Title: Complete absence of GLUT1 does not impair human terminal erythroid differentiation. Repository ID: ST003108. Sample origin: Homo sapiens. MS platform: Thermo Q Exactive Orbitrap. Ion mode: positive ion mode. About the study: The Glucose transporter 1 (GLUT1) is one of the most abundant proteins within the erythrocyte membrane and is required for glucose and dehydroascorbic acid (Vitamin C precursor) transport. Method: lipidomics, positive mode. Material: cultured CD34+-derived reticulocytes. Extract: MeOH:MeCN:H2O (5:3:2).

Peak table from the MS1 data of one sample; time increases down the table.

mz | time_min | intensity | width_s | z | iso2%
509.006 | 0.47 | 3.9e4 | 23 | - | -
411.011 | 0.47 | 3.6e4 | 23 | - | -
329.149 | 0.47 | 3.5e4 | 9 | - | -
215.125 | 0.47 | 3.3e4 | 44 | - | -
524.964 | 0.47 | 2.7e4 | 20 | - | -
451.230 | 0.49 | 1.5e5 | 4 | - | -
315.156 | 0.49 | 5.1e4 | 7 | - | -
240.975 | 0.49 | 2.5e4 | 51 | - | -
221.117 | 0.51 | 6.1e4 | 9 | - | -
222.005 | 0.51 | 5.0e4 | 52 | - | -
362.759 | 0.51 | 5.0e4 | 18 | - | -
368.243 | 0.51 | 3.9e4 | 8 | - | -
180.978 | 0.51 | 3.9e4 | 59 | - | -
249.001 | 0.51 | 2.4e4 | 25 | - | -
262.982 | 0.53 | 1.2e5 | 52 | - | -
239.126 | 0.53 | 1.0e5 | 5 | - | -
241.036 | 0.53 | 4.3e4 | 57 | - | -
154.120 | 0.55 | 1.5e5 | 38 | - | -
868.552 | 0.55 | 1.3e5 | 9 | 1 | -
451.209 | 0.55 | 8.4e4 | 8 | - | -
363.955 | 0.55 | 5.6e4 | 29 | - | -
296.928 | 0.55 | 4.2e4 | 49 | - | -
288.992 | 0.55 | 3.6e4 | 42 | - | -
239.119 | 0.55 | 3.5e4 | 18 | - | -
469.364 | 0.55 | 3.5e4 | 5 | - | -
156.079 | 0.55 | 3.1e4 | 74 | - | -
158.154 | 0.55 | 2.9e4 | 12 | - | -
330.009 | 0.55 | 2.1e4 | 8 | - | -
179.107 | 0.57 | 1.0e5 | 5 | - | -
441.131 | 0.57 | 6.7e4 | 8 | - | -
362.957 | 0.57 | 5.6e4 | 34 | - | -
266.139 | 0.60 | 1.3e5 | 5 | - | -
223.064 | 0.60 | 1.2e5 | 8 | - | -
187.000 | 0.60 | 3.6e4 | 18 | - | -
287.244 | 0.62 | 1.3e5 | 26 | 1 | -
233.149 | 0.62 | 4.8e4 | 148 | - | -
452.219 | 0.64 | 1.1e5 | 4 | - | -
149.060 | 0.64 | 9.9e4 | 7 | - | -
227.128 | 0.64 | 9.6e4 | 5 | - | -
510.272 | 0.64 | 9.5e4 | 4 | - | -
283.190 | 0.64 | 8.0e4 | 4 | - | -
223.133 | 0.64 | 5.6e4 | 4 | - | -
399.144 | 0.64 | 5.2e4 | 4 | - | -
297.159 | 0.64 | 4.3e4 | 27 | - | -
724.510 | 0.64 | 3.7e4 | 14 | - | -
277.216 | 0.64 | 3.6e4 | 16 | - | -
445.120 | 0.64 | 1.8e4 | 51 | - | -
337.104 | 0.66 | 6.5e4 | 9 | - | -
219.138 | 0.66 | 3.4e4 | 7 | - | -
263.146 | 0.66 | 2.2e4 | 46 | - | -
152.107 | 0.70 | 1.4e4 | 31 | - | -
415.211 | 0.73 | 8.0e4 | 5 | - | -
1179.208 | 0.73 | 1.9e4 | 50 | - | -
146.165 | 0.75 | 1.2e5 | 76 | - | -
395.243 | 0.75 | 5.9e4 | 5 | - | -
193.122 | 0.75 | 4.1e4 | 8 | - | -
278.955 | 0.75 | 2.4e4 | 43 | - | -
226.109 | 0.75 | 2.2e4 | 47 | - | -
283.993 | 0.75 | 2.1e4 | 20 | - | -
239.978 | 0.75 | 1.8e4 | 8 | - | -
555.176 | 0.75 | 1.7e4 | 31 | - | -
188.176 | 0.77 | 1.2e5 | 44 | - | -
280.955 | 0.77 | 4.8e4 | 51 | - | -
433.199 | 0.77 | 3.8e4 | 5 | - | -
304.966 | 0.77 | 2.4e4 | 34 | - | -
139.915 | 0.77 | 2.0e4 | 40 | - | -
198.989 | 0.77 | 1.5e4 | 10 | - | -
968.205 | 0.77 | 1.4e4 | 21 | - | -
343.295 | 0.79 | 1.3e5 | 5 | - | -
209.154 | 0.79 | 4.5e4 | 10 | - | -
210.008 | 0.79 | 1.4e4 | 8 | - | -
167.048 | 0.81 | 5.0e4 | 70 | - | -
228.269 | 0.81 | 4.7e4 | 5 | - | -
271.274 | 0.81 | 3.0e4 | 7 | - | -
258.237 | 0.81 | 2.0e4 | 25 | - | -
299.062 | 0.81 | 2.0e4 | 14 | - | -
282.949 | 0.81 | 1.9e4 | 23 | - | -
132.102 | 0.83 | 1.6e4 | 33 | - | -
289.162 | 0.86 | 1.3e4 | 16 | - | -
257.233 | 0.88 | 1.3e5 | 31 | - | -
299.306 | 0.88 | 6.9e4 | 5 | - | -
363.157 | 0.88 | 2.0e4 | 38 | - | -
649.124 | 0.88 | 1.7e4 | 13 | - | -
293.209 | 0.90 | 8.4e4 | 21 | - | -
285.290 | 0.90 | 7.6e4 | 8 | - | -
313.274 | 0.90 | 6.2e4 | 21 | 1 | -
240.232 | 0.90 | 5.4e4 | 12 | - | -
984.233 | 0.90 | 2.7e4 | 77 | - | -
179.035 | 0.92 | 4.1e4 | 76 | - | -
180.147 | 0.92 | 3.7e4 | 38 | - | -
166.051 | 0.92 | 3.6e4 | 76 | - | -
206.078 | 0.92 | 3.0e4 | 57 | - | -
315.191 | 0.92 | 2.5e4 | 23 | - | -
258.089 | 0.92 | 2.2e4 | 29 | - | -
309.182 | 0.92 | 2.1e4 | 17 | - | -
441.261 | 0.92 | 1.8e4 | 5 | - | -
242.089 | 0.92 | 1.7e4 | 35 | - | -
243.118 | 0.92 | 1.7e4 | 22 | - | -
271.227 | 0.94 | 1.2e5 | 16 | 1 | -
183.062 | 0.94 | 3.5e4 | 78 | - | -
